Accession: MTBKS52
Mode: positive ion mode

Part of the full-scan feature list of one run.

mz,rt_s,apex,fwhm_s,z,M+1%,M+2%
186.985,823,2.4e1,3,-,-,-
505.257,823,4.9e1,5,-,-,-
302.979,823,3.0e1,6,-,-,-
263.240,823,1.8e1,4,-,-,-
102.133,823,1.2e1,4,-,-,-
291.107,823,9.8e0,7,-,-,-
473.351,824,1.4e1,3,-,-,-
244.884,824,1.1e1,5,-,-,-
685.128,824,1.0e1,3,-,-,-
182.966,824,4.6e1,11,-,-,-
468.402,825,1.8e1,5,-,-,-
506.255,825,1.3e1,5,-,-,-
483.275,825,4.3e1,3,-,-,-
114.017,825,1.1e1,6,-,-,-
540.437,826,1.5e1,3,-,-,-
101.508,826,1.5e1,11,-,-,-
512.429,826,1.3e1,4,-,-,-
184.993,827,4.5e1,2,-,-,-
280.267,827,2.6e1,4,-,-,-
145.958,827,1.7e1,5,-,-,-
158.962,827,1.4e1,6,-,-,-
438.388,827,1.0e1,5,-,-,-
113.020,827,2.8e1,5,-,-,-
185.989,827,1.0e1,7,-,-,-
263.248,828,1.7e1,4,-,-,-
790.570,828,1.3e1,3,-,-,-
364.346,828,1.2e1,4,-,-,-
417.242,828,3.7e1,5,-,-,-
429.321,828,1.4e1,3,-,-,-
101.009,828,1.1e1,7,-,-,-
545.376,828,1.0e1,4,-,-,-
112.521,829,3.1e1,25,-,-,-
142.990,829,1.6e1,6,-,-,-
256.919,829,1.3e1,7,-,-,-
447.244,830,3.0e1,5,-,-,-
143.963,830,5.3e1,27,-,-,-
702.528,830,1.3e1,5,-,-,-
243.888,832,4.4e1,11,-,-,-
284.917,832,2.1e1,6,-,-,-
539.203,832,1.8e1,3,-,-,-
545.382,832,1.4e1,5,-,-,-
448.268,832,1.1e1,5,-,-,-
186.981,832,2.5e1,4,-,-,-
158.965,832,1.3e1,7,-,-,-
110.021,833,1.7e1,13,-,-,-
112.962,834,1.1e1,4,-,-,-
337.277,834,2.1e1,3,-,-,-
140.997,835,3.5e1,12,-,-,-
540.448,835,1.1e1,5,-,-,-
182.969,835,3.6e1,11,-,-,-
417.244,835,2.6e1,4,-,-,-
245.883,835,2.1e1,11,-,-,-
101.011,836,1.1e1,5,-,-,-
526.417,836,1.0e1,5,-,-,-
364.341,836,1.0e1,7,-,-,-
142.991,837,2.0e1,4,-,-,-
290.614,838,1.5e1,3,-,-,-
149.025,838,1.0e1,6,-,-,-
145.955,839,2.6e1,5,-,-,-
100.014,839,2.2e1,9,-,-,-
578.201,839,1.9e1,4,-,-,-
302.980,839,1.4e1,4,-,-,-
115.967,839,2.6e1,11,-,-,-
658.495,839,1.9e1,5,-,-,-
144.986,839,1.1e1,4,-,-,-
113.017,840,3.4e1,13,-,-,-
685.143,840,1.5e1,5,-,-,-
686.108,840,1.2e1,5,-,-,-
483.282,840,5.3e1,3,-,-,-
165.995,840,1.9e1,4,-,-,-
313.264,840,1.2e1,5,-,-,-
140.999,841,3.6e1,7,-,-,-
538.192,841,1.3e1,5,-,-,-
417.241,841,2.2e1,3,-,-,-
263.244,841,1.7e1,6,-,-,-
101.509,841,1.3e1,9,-,-,-
270.600,842,3.0e1,4,-,-,-
511.736,842,1.5e1,4,-,-,-
312.270,843,4.2e1,5,-,-,-
467.263,843,3.8e1,4,-,-,-
291.607,843,1.6e1,6,-,-,-
140.996,843,3.4e1,7,-,-,-
502.229,843,2.0e1,4,-,-,-
245.887,843,1.4e1,8,-,-,-
511.221,844,2.8e1,6,-,-,-
506.254,844,3.9e1,4,-,-,-
186.981,844,2.3e1,7,-,-,-
751.503,844,1.0e1,3,-,-,-
947.531,845,2.2e1,13,-,-,-
570.462,845,1.6e1,5,-,-,-
1024.428,845,1.4e1,5,-,-,-
143.960,845,4.2e1,10,-,-,-
987.534,845,1.6e1,7,-,-,-
378.356,845,1.0e1,3,-,-,-
542.195,846,1.9e1,6,-,-,-
110.021,846,1.6e1,3,-,-,-
235.175,846,1.3e1,5,-,-,-
562.305,846,1.0e1,3,-,-,-
270.601,846,3.9e1,4,-,-,-
291.613,846,3.3e1,5,-,-,-
117.962,846,1.1e1,10,-,-,-
304.981,846,1.0e1,5,-,-,-
112.521,847,2.9e1,26,-,-,-
261.227,847,2.8e1,4,-,-,-
115.969,847,2.3e1,9,-,-,-
578.194,847,3.4e1,4,-,-,-
165.995,847,1.1e1,6,-,-,-
102.092,847,1.1e1,11,-,-,-
542.189,848,3.1e1,3,-,-,-
449.263,848,4.5e1,10,-,-,-
182.968,849,3.9e1,16,-,-,-
223.990,849,1.9e1,9,-,-,-
397.388,849,1.7e1,5,-,-,-
291.120,849,1.7e1,2,-,-,-
506.260,849,3.8e1,10,-,-,-
101.072,849,2.7e1,4,-,-,-
536.180,850,2.3e1,3,-,-,-
110.022,850,1.5e1,16,-,-,-
113.968,850,1.3e1,9,-,-,-
511.228,850,3.1e1,10,-,-,-
502.719,850,1.1e1,7,-,-,-
987.504,851,2.4e1,4,-,-,-
269.092,851,1.6e1,4,-,-,-
417.246,851,1.5e1,4,-,-,-
284.915,851,1.7e1,6,-,-,-
117.967,851,1.1e1,8,-,-,-
145.962,852,1.6e1,4,-,-,-
508.287,852,1.2e1,4,-,-,-
1021.456,852,4.2e1,9,-,-,-
537.200,852,3.2e1,6,-,-,-
433.244,852,1.5e1,6,-,-,-
241.889,852,1.4e1,4,-,-,-
817.414,852,1.1e1,4,-,-,-
511.737,853,2.1e1,3,-,-,-
140.998,853,3.4e1,4,-,-,-
512.226,853,2.6e1,4,-,-,-
733.452,853,2.4e1,7,-,-,-
1022.443,853,2.0e1,10,-,-,-
291.114,853,1.4e1,7,-,-,-
101.074,854,3.4e1,8,-,-,-
502.222,854,2.7e1,13,-,-,-
987.536,854,1.7e1,4,-,-,-
245.883,854,1.4e1,3,-,-,-
337.283,854,1.4e1,5,-,-,-
154.978,854,1.0e1,5,-,-,-
243.892,854,3.6e1,5,-,-,-
1023.453,854,2.6e1,14,-,-,-
263.240,854,1.2e1,6,-,-,-
438.392,854,1.1e1,5,-,-,-
304.979,855,1.8e1,6,-,-,-
528.334,855,1.4e1,7,-,-,-
1023.470,855,3.0e1,6,-,-,-
115.966,855,2.4e1,10,-,-,-
640.121,855,1.6e1,7,-,-,-
1025.471,855,1.3e1,6,-,-,-
352.325,856,3.3e1,3,-,-,-
114.016,856,1.4e1,6,-,-,-
291.616,856,2.2e1,4,-,-,-
685.125,856,2.2e1,8,-,-,-
570.469,856,1.4e1,7,-,-,-
482.413,857,1.8e1,4,-,-,-
968.541,857,1.5e1,4,-,-,-
511.724,857,1.1e1,5,-,-,-
142.996,858,1.6e1,5,-,-,-
145.960,858,2.4e1,5,-,-,-
987.501,858,2.2e1,4,-,-,-
271.600,858,2.1e1,5,-,-,-
466.434,858,2.0e1,6,-,-,-
417.251,858,1.4e1,6,-,-,-
144.979,858,1.1e1,5,-,-,-
143.001,859,1.4e1,6,-,-,-
503.219,859,1.4e1,7,-,-,-
143.965,859,4.8e1,8,-,-,-
290.615,859,3.3e1,8,-,-,-
967.556,860,4.2e1,5,-,-,-
438.385,860,1.6e1,5,-,-,-
482.400,860,1.6e1,6,-,-,-
117.965,860,1.3e1,5,-,-,-
512.722,860,1.0e1,4,-,-,-
965.527,861,5.0e1,4,-,-,-
443.344,861,1.7e1,3,-,-,-
539.679,862,1.1e1,5,-,-,-
713.223,862,1.1e1,5,-,-,-
486.285,862,1.0e1,8,-,-,-
467.435,862,9.5e0,5,-,-,-
140.999,862,4.4e1,11,-,-,-
1023.453,862,3.1e1,11,1,55,-
485.289,863,5.4e1,15,-,-,-
506.258,863,3.4e1,4,-,-,-
433.241,863,1.6e1,7,-,-,-
512.235,863,3.0e1,6,-,-,-
639.111,863,2.6e1,5,-,-,-
582.221,863,1.2e1,4,-,-,-
965.539,864,5.3e1,4,-,-,-
312.266,864,4.1e1,11,-,-,-
141.989,864,3.1e1,12,-,-,-
468.285,864,2.1e1,9,-,-,-
508.486,864,1.3e1,7,-,-,-
506.471,864,1.2e1,5,-,-,-
540.688,864,1.2e1,7,-,-,-
184.988,864,5.5e1,15,-,-,-
113.018,864,3.4e1,32,-,-,-
186.981,864,2.8e1,15,-,-,-
182.964,865,3.0e1,3,-,-,-
466.423,865,2.0e1,2,-,-,-
337.279,865,1.1e1,6,-,-,-
137.968,865,1.0e1,4,-,-,-
540.193,865,6.2e1,17,-,-,-
968.572,865,2.0e1,5,-,-,-
239.242,865,1.6e1,3,-,-,-
987.522,865,1.4e1,9,-,-,-
292.118,865,1.0e1,3,-,-,-
243.890,866,5.1e1,8,-,-,-
542.202,866,3.0e1,6,-,-,-
1021.443,866,2.5e1,8,-,-,-
969.558,866,1.6e1,10,-,-,-
399.313,866,1.3e1,6,-,-,-
570.481,866,1.3e1,5,-,-,-
537.185,866,2.3e1,3,-,-,-
502.223,866,2.1e1,7,-,-,-
715.193,866,1.1e1,9,-,-,-
101.012,866,1.1e1,9,-,-,-
578.198,867,2.2e1,4,-,-,-
117.964,867,1.4e1,4,-,-,-
449.264,867,5.3e1,4,-,-,-
270.603,867,3.1e1,3,-,-,-
165.993,867,2.0e1,9,-,-,-
269.088,867,1.3e1,4,-,-,-
711.214,867,1.2e1,4,-,-,-
302.982,868,5.1e1,16,-,-,-
486.302,868,1.5e1,3,-,-,-
149.027,868,1.2e1,6,-,-,-
480.450,868,1.0e1,3,-,-,-
271.101,868,5.7e1,7,-,-,-
543.198,868,3.4e1,10,-,-,-
145.958,868,2.5e1,13,-,-,-
284.917,868,2.3e1,6,-,-,-
110.020,868,1.6e1,7,-,-,-
606.597,868,1.4e1,3,-,-,-
113.970,868,1.1e1,4,-,-,-
685.116,869,2.3e1,6,-,-,-
534.503,869,1.2e1,4,-,-,-
101.073,869,2.5e1,12,-,-,-
338.343,870,1.8e1,5,-,-,-
542.196,870,3.3e1,6,-,-,-
100.014,870,1.8e1,8,-,-,-
512.232,871,1.9e1,3,-,-,-
352.332,871,2.1e1,6,-,-,-
290.617,872,3.6e1,3,-,-,-
524.517,872,1.6e1,3,-,-,-
314.282,872,5.3e1,13,-,-,-
466.440,872,1.7e1,7,-,-,-
165.998,872,1.5e1,4,-,-,-
536.519,872,1.1e1,7,-,-,-
540.197,873,5.6e1,21,-,-,-
245.885,873,2.7e1,13,-,-,-
291.615,873,2.2e1,5,-,-,-
640.120,873,1.5e1,4,-,-,-
112.519,874,3.4e1,16,-,-,-
496.480,874,1.5e1,6,-,-,-
541.691,874,1.1e1,4,-,-,-
449.266,874,5.3e1,5,-,-,-
618.589,874,1.2e1,12,-,-,-
506.259,875,3.6e1,5,-,-,-
304.979,875,2.6e1,5,-,-,-
524.540,875,1.0e1,4,-,-,-
102.130,875,1.3e1,11,-,-,-
534.499,875,1.3e1,4,-,-,-
243.888,876,4.3e1,10,-,-,-
290.613,876,2.8e1,2,-,-,-
685.131,876,2.0e1,10,-,-,-
584.485,876,1.9e1,7,-,-,-
582.216,876,1.4e1,3,-,-,-
537.201,877,2.0e1,3,-,-,-
321.200,877,1.4e1,3,-,-,-
579.201,877,1.0e1,5,-,-,-
967.549,878,3.7e1,5,-,-,-
965.550,878,4.2e1,7,-,-,-
578.185,878,2.4e1,6,-,-,-
511.235,878,1.9e1,6,-,-,-
367.631,879,5.4e1,5,-,-,-
588.246,879,3.4e1,4,-,-,-
724.366,879,3.3e1,4,-,-,-
1101.561,879,2.0e1,4,-,-,-
115.965,879,1.8e1,5,-,-,-
494.468,879,1.3e1,7,-,-,-
636.624,879,1.2e1,4,-,-,-
272.097,879,1.1e1,4,-,-,-
536.527,879,1.0e1,4,-,-,-
668.341,879,5.0e1,5,-,-,-
724.381,879,3.6e1,4,-,-,-
721.371,879,2.8e1,3,-,-,-
534.512,879,1.7e1,4,-,-,-
142.992,879,1.5e1,4,-,-,-
140.999,880,4.7e1,10,-,-,-
113.016,880,3.0e1,4,-,-,-
641.126,880,2.8e1,3,-,-,-
422.377,880,1.6e1,4,-,-,-
594.599,880,1.0e1,4,-,-,-
780.255,880,2.7e1,4,-,-,-
1023.481,880,1.8e1,6,-,-,-
580.228,880,1.6e1,7,-,-,-
564.554,880,1.5e1,7,-,-,-
449.267,881,5.3e1,4,-,-,-
304.978,881,2.0e1,8,-,-,-
484.272,881,1.4e1,8,-,-,-
482.477,881,1.3e1,5,-,-,-
115.967,881,2.5e1,16,-,-,-
239.239,881,1.2e1,4,-,-,-
582.607,881,1.1e1,5,-,-,-
141.987,882,4.7e1,18,-,-,-
508.275,882,1.6e1,7,-,-,-
538.184,882,1.6e1,3,-,-,-
272.101,882,1.1e1,5,-,-,-
101.012,882,1.0e1,3,-,-,-
1023.442,882,2.2e1,6,-,-,-
271.104,883,5.3e1,3,-,-,-
140.995,883,3.5e1,3,-,-,-
290.612,883,3.1e1,11,-,-,-
966.544,883,2.0e1,6,-,-,-
518.471,883,1.2e1,6,-,-,-
433.233,883,2.0e1,3,-,-,-
509.479,883,1.0e1,5,-,-,-
145.961,884,2.4e1,7,-,-,-
528.327,884,1.8e1,7,-,-,-
101.511,884,1.3e1,10,-,-,-
580.578,884,1.3e1,5,-,-,-
165.992,884,1.4e1,6,-,-,-
630.581,884,1.1e1,5,-,-,-
1025.453,884,1.0e1,3,-,-,-
144.985,885,1.7e1,6,-,-,-
554.573,885,1.5e1,3,-,-,-
449.261,885,4.8e1,6,-,-,-
483.278,885,4.3e1,6,-,-,-
506.475,885,1.4e1,5,-,-,-
302.982,886,4.1e1,10,-,-,-
141.001,886,3.9e1,6,-,-,-
314.287,886,3.8e1,6,-,-,-
244.889,886,1.4e1,3,-,-,-
355.348,886,1.8e1,2,-,-,-
485.296,887,3.8e1,7,-,-,-
101.074,887,3.6e1,16,-,-,-
506.262,887,3.1e1,11,-,-,-
245.886,887,2.8e1,7,-,-,-
1023.459,887,1.8e1,7,-,-,-
536.198,887,1.5e1,5,-,-,-
512.223,887,1.0e1,4,-,-,-
639.122,887,2.7e1,5,-,-,-
510.497,887,2.0e1,6,-,-,-
110.020,887,1.6e1,11,-,-,-
588.567,887,1.0e1,7,-,-,-
314.278,888,3.9e1,9,-,-,-
304.982,888,1.9e1,4,-,-,-
965.529,888,1.8e1,3,-,-,-
600.544,888,1.0e1,5,-,-,-
182.967,888,4.3e1,5,-,-,-
542.193,888,3.0e1,4,-,-,-
594.588,888,1.6e1,8,-,-,-
271.605,888,1.5e1,5,-,-,-
604.580,889,1.9e1,4,-,-,-
580.582,889,1.8e1,6,-,-,-
466.434,889,1.3e1,5,-,-,-
646.613,889,1.9e1,8,-,-,-
687.130,889,1.9e1,5,-,-,-
608.611,890,1.4e1,4,-,-,-
490.444,890,1.4e1,9,-,-,-
486.303,891,1.3e1,3,-,-,-
102.128,891,1.4e1,12,-,-,-
639.123,892,3.0e1,5,-,-,-
506.470,892,1.7e1,7,-,-,-
256.913,892,1.6e1,4,-,-,-
574.526,892,1.4e1,2,-,-,-
576.541,893,1.6e1,4,-,-,-
554.560,893,1.4e1,4,-,-,-
498.493,893,1.2e1,4,-,-,-
630.593,893,1.1e1,5,-,-,-
224.993,893,1.0e1,3,-,-,-
606.589,894,1.6e1,5,-,-,-
1023.477,894,9.6e0,5,-,-,-
592.578,894,2.6e1,4,-,-,-
636.625,894,1.8e1,4,-,-,-
637.310,894,1.7e1,5,-,-,-
101.508,894,1.5e1,4,-,-,-
244.882,894,1.2e1,5,-,-,-
467.276,895,5.1e1,17,-,-,-
542.191,896,1.7e1,3,-,-,-
494.470,896,1.5e1,4,-,-,-
689.127,896,1.2e1,8,-,-,-
245.881,896,4.8e1,9,-,-,-
457.357,896,1.9e1,5,-,-,-
156.994,896,1.8e1,6,-,-,-
602.553,896,1.5e1,5,-,-,-
682.161,896,1.1e1,3,-,-,-
690.661,896,1.0e1,5,-,-,-
165.989,897,2.5e1,4,-,-,-
676.669,897,1.3e1,4,-,-,-
644.615,897,1.1e1,4,-,-,-
284.917,897,4.1e1,15,-,-,-
507.467,897,1.1e1,6,-,-,-
510.505,898,2.6e1,5,-,-,-
